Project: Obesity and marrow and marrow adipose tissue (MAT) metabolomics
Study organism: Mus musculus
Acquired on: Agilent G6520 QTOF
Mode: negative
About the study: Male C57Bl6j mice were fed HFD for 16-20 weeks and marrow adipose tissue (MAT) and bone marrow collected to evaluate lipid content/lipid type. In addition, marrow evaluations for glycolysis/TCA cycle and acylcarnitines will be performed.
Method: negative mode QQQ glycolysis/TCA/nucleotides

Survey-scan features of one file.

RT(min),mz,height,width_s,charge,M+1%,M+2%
16.29,763.346,7.8e2,62,-,-,-
16.29,328.022,7.5e2,35,-,-,-
16.30,419.215,1.4e3,52,-,-,-
16.30,270.901,1.3e3,24,-,-,-
16.32,447.270,1.2e3,15,-,-,-
16.32,474.257,1.1e3,12,-,-,-
16.32,511.283,7.7e2,11,-,-,-
16.37,473.266,1.5e3,21,-,-,-
16.37,727.365,1.3e3,37,-,-,-
16.37,390.256,9.9e2,18,-,-,-
16.39,446.245,1.3e3,7,-,-,-
16.39,661.377,1.1e3,105,-,-,-
16.39,664.341,1.0e3,96,-,-,-
16.40,253.016,1.4e3,6,-,-,-
16.42,348.880,1.4e3,58,-,-,-
16.42,499.277,1.3e3,10,-,-,-
16.42,543.292,1.3e3,21,-,-,-
16.42,276.933,9.8e2,9,-,-,-
16.42,225.048,8.1e2,13,-,-,-
16.44,460.237,1.4e3,51,-,-,-
16.44,474.249,1.3e3,37,-,-,-
16.44,275.116,1.2e3,12,-,-,-
16.45,663.351,1.5e3,76,-,-,-
16.45,317.101,1.5e3,41,-,-,-
16.45,673.349,1.3e3,36,-,-,-
16.45,477.270,1.1e3,11,-,-,-
16.45,516.292,9.4e2,9,-,-,-
16.45,403.193,9.1e2,28,-,-,-
16.45,346.098,8.3e2,11,-,-,-
16.45,518.292,7.6e2,7,-,-,-
16.47,464.273,1.1e3,30,-,-,-
16.47,434.302,9.7e2,9,-,-,-
16.47,235.927,8.5e2,9,-,-,-
16.47,546.319,7.9e2,13,-,-,-
16.49,491.269,1.2e3,7,-,-,-
16.49,421.223,1.0e3,87,-,-,-
16.49,174.841,8.3e2,20,-,-,-
16.49,565.275,8.2e2,11,-,-,-
16.49,307.142,7.5e2,9,-,-,-
16.50,259.819,1.1e3,147,-,-,-
16.52,532.308,1.0e3,17,-,-,-
16.52,500.273,8.7e2,15,-,-,-
16.52,435.288,8.3e2,11,-,-,-
16.54,130.994,1.5e3,50,-,-,-
16.54,544.300,1.0e3,33,-,-,-
16.55,445.242,1.2e3,41,-,-,-
16.55,358.159,1.0e3,27,-,-,-
16.57,253.021,1.3e3,10,-,-,-
16.57,447.266,1.3e3,28,-,-,-
16.57,233.063,1.0e3,7,-,-,-
16.57,260.919,1.0e3,13,-,-,-
16.57,372.139,9.7e2,84,-,-,-
16.57,477.279,8.1e2,11,-,-,-
16.57,174.061,8.0e2,45,-,-,-
16.57,268.092,7.8e2,6,-,-,-
16.58,356.999,1.1e3,97,-,-,-
16.58,390.255,1.0e3,25,-,-,-
16.58,459.313,8.9e2,4,-,-,-
16.60,464.271,9.6e2,16,-,-,-
16.60,346.102,8.4e2,8,-,-,-
16.60,377.090,7.5e2,12,-,-,-
16.62,253.018,1.5e3,10,-,-,-
16.62,699.360,1.1e3,162,-,-,-
16.62,458.227,1.1e3,30,-,-,-
16.62,281.250,7.6e2,31,-,-,-
16.63,418.235,1.4e3,28,-,-,-
16.63,225.048,8.2e2,11,-,-,-
16.65,605.351,9.5e2,37,-,-,-
16.67,119.021,1.2e3,9,-,-,-
16.67,459.303,1.0e3,7,-,-,-
16.67,251.061,8.3e2,10,-,-,-
16.67,263.058,7.8e2,11,-,-,-
16.68,367.068,1.1e3,37,-,-,-
16.68,665.341,8.5e2,31,-,-,-
16.70,261.062,1.3e3,49,-,-,-
16.70,346.097,1.2e3,33,-,-,-
16.70,421.229,8.2e2,9,-,-,-
16.72,338.901,1.2e3,23,-,-,-
16.72,358.162,8.6e2,72,-,-,-
16.72,340.038,8.0e2,15,-,-,-
16.73,435.283,9.7e2,20,-,-,-
16.73,422.113,8.5e2,29,-,-,-
16.73,374.147,8.0e2,37,-,-,-
16.75,263.112,8.5e2,11,-,-,-
16.75,214.916,7.5e2,26,-,-,-
16.77,191.024,1.5e3,11,-,-,-
16.77,579.330,1.1e3,30,-,-,-
16.77,276.935,9.0e2,37,-,-,-
16.77,753.386,8.6e2,81,-,-,-
16.78,337.903,1.5e3,132,-,-,-
16.78,195.036,1.3e3,109,-,-,-
16.78,331.922,7.8e2,10,-,-,-
16.80,325.177,1.2e3,7,-,-,-
16.82,581.357,8.1e2,17,-,-,-
16.82,459.314,7.4e2,18,-,-,-
16.83,259.924,1.3e3,107,-,-,-
16.83,294.893,1.1e3,166,-,-,-
16.83,420.229,8.9e2,21,-,-,-
16.85,253.014,1.3e3,13,-,-,-
16.85,419.222,1.1e3,7,-,-,-
